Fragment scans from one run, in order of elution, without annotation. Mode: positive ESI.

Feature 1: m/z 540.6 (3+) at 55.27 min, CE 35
263.8:36 315.7:13 363.2:51 405.6:9 439.3:14 441.0:27 442.7:35 445.4:10 461.4:10 468.8:14 481.4:17 494.3:35 504.2:35 512.3:41 523.1:100 625.3:15 663.0:21 743.8:43 784.5:19 801.7:9 809.1:26 810.2:23

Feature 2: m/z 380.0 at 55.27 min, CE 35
311.9:100

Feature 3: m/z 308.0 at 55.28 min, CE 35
175.0:10 202.1:31 208.1:6 209.1:10 244.1:93 245.1:13 266.0:52 280.0:100

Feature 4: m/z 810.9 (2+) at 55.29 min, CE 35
666.0:14 679.9:34 680.5:18 722.5:17 736.6:100 787.8:9 788.5:7 793.1:8 1065.4:7 1164.5:15 1165.5:8 1221.5:7

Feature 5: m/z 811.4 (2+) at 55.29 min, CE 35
666.1:14 680.2:59 680.9:12 722.7:16 723.5:4 728.4:4 736.3:37 737.0:100 788.2:20 788.9:5 793.0:6 794.0:7 801.8:6 1065.5:8 1066.5:7 1164.5:14 1165.5:17 1222.5:7

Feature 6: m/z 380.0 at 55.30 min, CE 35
311.9:100

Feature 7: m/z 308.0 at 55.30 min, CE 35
175.1:8 202.0:29 208.0:6 209.2:8 244.0:83 245.0:12 265.9:55 280.0:100

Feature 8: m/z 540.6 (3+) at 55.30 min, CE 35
206.1:14 241.4:36 284.0:30 306.1:11 345.3:24 416.7:18 427.4:15 455.9:23 480.0:64 493.8:100 497.8:47 506.1:44 509.4:43 512.4:22 513.1:31 518.4:51 522.4:29 523.2:22 526.4:19 736.2:17 810.4:32 985.4:25

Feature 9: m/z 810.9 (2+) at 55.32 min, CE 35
666.0:13 680.0:46 680.9:5 722.6:12 736.5:100 737.4:11 788.0:16 788.8:4 793.3:10 1065.4:7 1164.5:17 1165.5:9 1221.4:6

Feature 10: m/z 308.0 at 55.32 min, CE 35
175.0:9 202.0:31 208.1:8 209.2:10 244.1:91 245.1:12 265.9:49 280.0:100

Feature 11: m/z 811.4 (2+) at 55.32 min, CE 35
665.7:9 666.6:9 680.1:54 681.0:8 722.7:13 728.6:4 736.6:100 737.5:17 788.1:22 793.6:9 801.7:6 994.5:4 1065.5:8 1066.4:5 1164.5:15 1165.5:15 1166.5:4 1221.6:7 1222.6:5

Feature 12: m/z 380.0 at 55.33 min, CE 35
311.9:100

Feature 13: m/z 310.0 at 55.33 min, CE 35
175.0:5 177.1:5 202.0:10 204.0:22 208.2:5 209.2:8 244.0:32 245.2:13 246.1:59 247.1:10 267.9:63 281.2:11 282.0:100

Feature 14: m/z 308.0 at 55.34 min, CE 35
175.0:8 202.0:29 208.1:8 209.2:9 244.0:86 245.1:11 266.0:58 280.0:100

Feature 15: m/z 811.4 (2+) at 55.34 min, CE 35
666.2:12 680.2:38 680.9:19 722.7:13 728.0:4 736.9:100 738.0:4 788.3:13 788.9:10 794.0:9 802.1:5 1066.5:7 1164.6:6 1165.5:15 1166.6:5 1222.6:8

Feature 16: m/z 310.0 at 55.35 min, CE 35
177.1:5 202.0:11 204.0:21 208.1:5 209.1:6 244.1:33 245.1:13 246.1:62 247.0:8 267.9:58 281.3:13 282.0:100

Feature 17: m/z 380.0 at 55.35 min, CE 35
311.2:15 312.0:100

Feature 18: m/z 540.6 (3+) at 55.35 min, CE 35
216.0:42 296.2:18 301.2:58 399.2:31 405.8:39 434.2:48 440.4:54 441.4:18 449.3:38 462.4:26 483.2:100 483.8:49 494.8:59 511.5:17 512.3:34 522.2:76 523.4:23 524.7:47 527.1:68 736.4:46 808.4:15 872.1:37

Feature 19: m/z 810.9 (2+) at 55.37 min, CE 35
666.0:16 680.1:58 722.5:16 736.5:100 737.4:7 788.0:20 793.2:8 1065.5:7 1164.5:18 1165.5:11 1221.4:7

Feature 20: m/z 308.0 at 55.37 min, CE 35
175.1:9 180.2:4 202.1:30 208.1:7 209.2:8 244.1:84 245.1:13 265.9:57 280.0:100

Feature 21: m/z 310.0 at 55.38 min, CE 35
177.1:4 202.0:10 204.1:17 208.2:6 209.2:6 244.0:29 245.1:11 246.0:56 247.1:7 267.9:55 281.9:100

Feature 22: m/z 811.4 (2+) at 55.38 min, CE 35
665.7:6 666.5:11 680.1:49 680.9:9 722.7:16 727.9:7 736.6:100 737.4:24 788.1:18 789.0:6 793.2:7 793.9:4 801.7:6 1065.4:5 1066.4:5 1164.5:12 1165.5:15 1166.6:4 1221.6:6 1222.6:5

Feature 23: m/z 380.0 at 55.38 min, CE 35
311.9:100

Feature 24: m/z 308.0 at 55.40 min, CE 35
175.0:9 202.1:26 208.1:6 209.2:9 244.1:88 245.1:11 265.9:54 280.0:100

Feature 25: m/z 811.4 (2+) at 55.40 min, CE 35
665.8:6 666.5:7 680.1:49 681.0:14 722.7:12 723.5:4 736.7:100 737.5:27 788.2:18 789.0:4 793.3:8 794.2:5 801.9:7 1065.4:5 1066.4:6 1164.5:11 1165.5:15 1166.6:4 1221.6:4 1222.6:6

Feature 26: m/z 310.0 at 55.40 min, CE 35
202.1:10 203.1:5 204.1:24 209.0:5 225.0:7 244.1:30 245.0:4 246.0:77 247.1:10 268.0:57 282.0:100

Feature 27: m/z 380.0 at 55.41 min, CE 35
311.9:100

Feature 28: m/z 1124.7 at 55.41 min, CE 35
995.6:7 1065.6:27 1066.6:100 1105.7:7 1106.6:23

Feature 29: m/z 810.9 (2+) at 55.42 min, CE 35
665.8:8 666.5:5 679.8:30 680.5:24 722.6:11 736.6:100 737.4:12 788.1:23 793.6:5 801.7:5 1065.5:10 1066.4:6 1164.5:17 1165.5:12 1221.5:7 1222.7:5

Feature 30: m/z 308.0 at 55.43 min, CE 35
175.0:8 202.0:28 208.1:7 209.1:9 244.1:91 245.2:12 266.0:54 280.0:100

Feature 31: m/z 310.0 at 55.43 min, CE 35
177.1:4 202.0:11 204.1:14 208.2:4 209.1:7 244.1:25 245.1:10 246.1:52 247.1:5 267.9:52 282.0:100

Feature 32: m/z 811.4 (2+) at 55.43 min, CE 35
666.1:15 679.7:21 680.4:32 722.3:8 723.0:12 736.6:100 737.5:20 788.0:18 793.2:7 793.9:6 801.6:5 994.5:4 1065.5:8 1066.5:4 1164.5:13 1165.5:13 1221.5:5 1222.5:4

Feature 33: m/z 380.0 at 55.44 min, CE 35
310.0:7 311.2:35 312.0:100

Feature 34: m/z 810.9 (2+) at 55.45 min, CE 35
666.0:18 680.0:80 680.9:9 722.5:18 728.0:9 736.3:100 736.9:76 788.0:34 788.9:5 793.1:8 794.0:6 801.7:5 994.4:5 1065.4:11 1066.4:6 1164.5:28 1165.5:14 1221.5:14 1222.6:8

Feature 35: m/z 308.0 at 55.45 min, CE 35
175.0:7 202.0:27 208.1:8 209.2:8 244.0:87 245.1:12 265.9:55 280.0:100

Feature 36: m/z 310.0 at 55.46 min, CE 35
177.1:4 202.0:9 204.1:19 208.2:5 209.1:5 211.2:6 244.1:30 245.1:12 246.0:57 247.1:9 268.0:57 281.9:100

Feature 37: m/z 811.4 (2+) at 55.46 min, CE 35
666.2:12 667.0:12 679.8:7 680.5:78 722.9:18 727.9:6 736.9:100 788.2:18 793.5:5 994.5:5 1065.6:9 1066.5:5 1164.6:19 1165.6:12 1221.5:8 1222.5:6

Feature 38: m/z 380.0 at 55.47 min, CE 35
311.9:100

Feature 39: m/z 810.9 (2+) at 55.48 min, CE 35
665.8:10 666.4:6 679.8:32 680.4:23 722.3:7 723.0:9 727.7:5 736.5:100 737.4:5 788.1:21 793.1:8 994.4:4 1065.5:9 1066.5:5 1164.5:17 1165.5:9 1221.5:7 1222.6:4

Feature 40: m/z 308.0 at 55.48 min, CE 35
175.1:9 202.0:29 208.1:7 209.1:9 244.1:91 245.1:12 265.9:53 280.0:100

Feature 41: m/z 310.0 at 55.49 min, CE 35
177.1:5 202.1:8 204.1:16 208.1:6 209.1:7 244.1:28 245.2:13 246.1:55 247.1:7 267.9:51 281.9:100

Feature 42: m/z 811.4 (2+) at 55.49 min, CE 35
666.0:12 680.1:48 680.9:9 722.6:12 736.6:100 737.4:16 788.1:20 788.9:4 793.2:7 801.6:6 1065.4:7 1164.5:15 1165.5:13 1221.4:5 1222.4:6

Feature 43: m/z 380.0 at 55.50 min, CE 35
310.1:9 311.2:38 312.0:100

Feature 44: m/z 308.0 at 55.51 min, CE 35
175.0:9 202.1:28 208.2:8 209.1:9 244.1:88 245.1:12 265.9:50 280.0:100

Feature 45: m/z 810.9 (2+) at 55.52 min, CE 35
308.2:4 666.0:19 679.8:54 680.4:37 722.6:30 727.3:6 728.1:5 736.3:100 736.9:76 788.0:29 788.9:6 793.2:11 793.9:6 801.3:5 994.4:6 1065.4:13 1066.5:5 1164.5:29 1165.6:14 1221.4:11 1222.4:9

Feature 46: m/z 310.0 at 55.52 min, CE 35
177.0:5 202.0:9 204.0:17 208.2:5 209.1:6 244.1:27 245.1:8 246.1:60 247.2:7 268.0:57 282.0:100

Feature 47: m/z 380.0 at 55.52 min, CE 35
311.9:100

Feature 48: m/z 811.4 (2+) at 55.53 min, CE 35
665.8:7 666.5:10 679.7:24 680.5:28 722.6:13 727.7:4 736.5:100 737.5:18 787.8:10 788.5:13 793.2:8 794.0:5 994.4:5 1065.5:7 1066.5:4 1164.5:18 1165.5:11 1221.5:6

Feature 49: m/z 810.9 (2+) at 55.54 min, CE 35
666.1:15 680.0:50 680.9:4 722.5:17 736.5:100 737.4:8 788.0:17 793.4:9 994.4:5 1065.4:6 1066.6:5 1164.4:21 1165.5:10 1221.6:7 1222.7:5

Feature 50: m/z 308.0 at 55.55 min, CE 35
175.1:8 202.1:25 208.2:6 209.2:8 244.0:75 245.1:11 266.0:32 280.0:100

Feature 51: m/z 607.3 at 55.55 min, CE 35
363.2:9 395.2:100 396.3:7

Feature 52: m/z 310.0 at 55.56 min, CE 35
177.0:5 202.1:8 204.1:19 208.1:5 209.2:7 244.0:29 245.2:11 246.0:55 247.1:8 268.0:49 281.1:9 282.0:100

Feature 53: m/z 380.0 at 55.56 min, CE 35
311.9:100

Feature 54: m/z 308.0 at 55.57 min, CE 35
175.1:7 180.2:4 202.1:28 208.1:8 209.2:9 244.1:97 245.2:16 266.0:60 280.0:100

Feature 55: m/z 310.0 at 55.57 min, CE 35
177.2:5 202.0:11 204.0:18 208.1:5 209.1:8 244.0:28 245.1:11 246.0:59 247.0:8 268.0:56 281.1:11 282.0:100

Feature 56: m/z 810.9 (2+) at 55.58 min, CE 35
665.8:10 666.4:5 679.8:31 680.4:22 722.6:13 728.0:5 736.5:100 787.9:11 788.5:9 793.2:10 1065.5:8 1164.5:16 1165.5:8 1221.5:7

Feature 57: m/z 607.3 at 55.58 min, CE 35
363.1:9 395.2:100 396.2:5

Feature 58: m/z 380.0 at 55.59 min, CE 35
311.9:100

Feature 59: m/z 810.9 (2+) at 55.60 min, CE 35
666.0:12 679.8:33 680.4:19 722.5:16 727.7:5 736.6:100 737.3:9 787.8:11 788.4:8 793.5:9 1065.4:7 1164.5:16 1165.5:7 1221.6:9 1222.6:4

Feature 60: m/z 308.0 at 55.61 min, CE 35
175.0:9 202.0:30 208.1:7 209.2:9 244.1:92 245.2:13 265.9:57 280.0:100

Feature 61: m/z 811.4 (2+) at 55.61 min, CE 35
665.7:5 666.5:9 680.2:51 681.0:12 722.3:5 723.0:13 728.0:6 736.7:100 737.5:21 788.2:18 789.0:5 793.1:7 794.0:6 1065.4:5 1066.5:6 1164.6:12 1165.5:12 1166.5:5 1221.7:5 1222.6:7

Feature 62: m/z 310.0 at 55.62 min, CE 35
177.1:5 202.0:11 204.0:19 208.1:5 209.1:6 211.2:5 244.1:30 245.1:12 246.0:62 247.1:9 267.9:65 281.3:15 282.0:100

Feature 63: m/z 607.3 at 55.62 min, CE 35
363.2:8 395.2:100 396.3:5

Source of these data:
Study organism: Arabidopsis thaliana
Instrument: LTQ-FT (Thermo Fisher Scientific)
Sample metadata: organism: Arabidopsis thaliana; isolate: KDRI2022_SE20_AT0001; genotype: wild-type; tissue: leaf
Data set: Arabidopsis thaliana leaf metabolite analysis for a software test
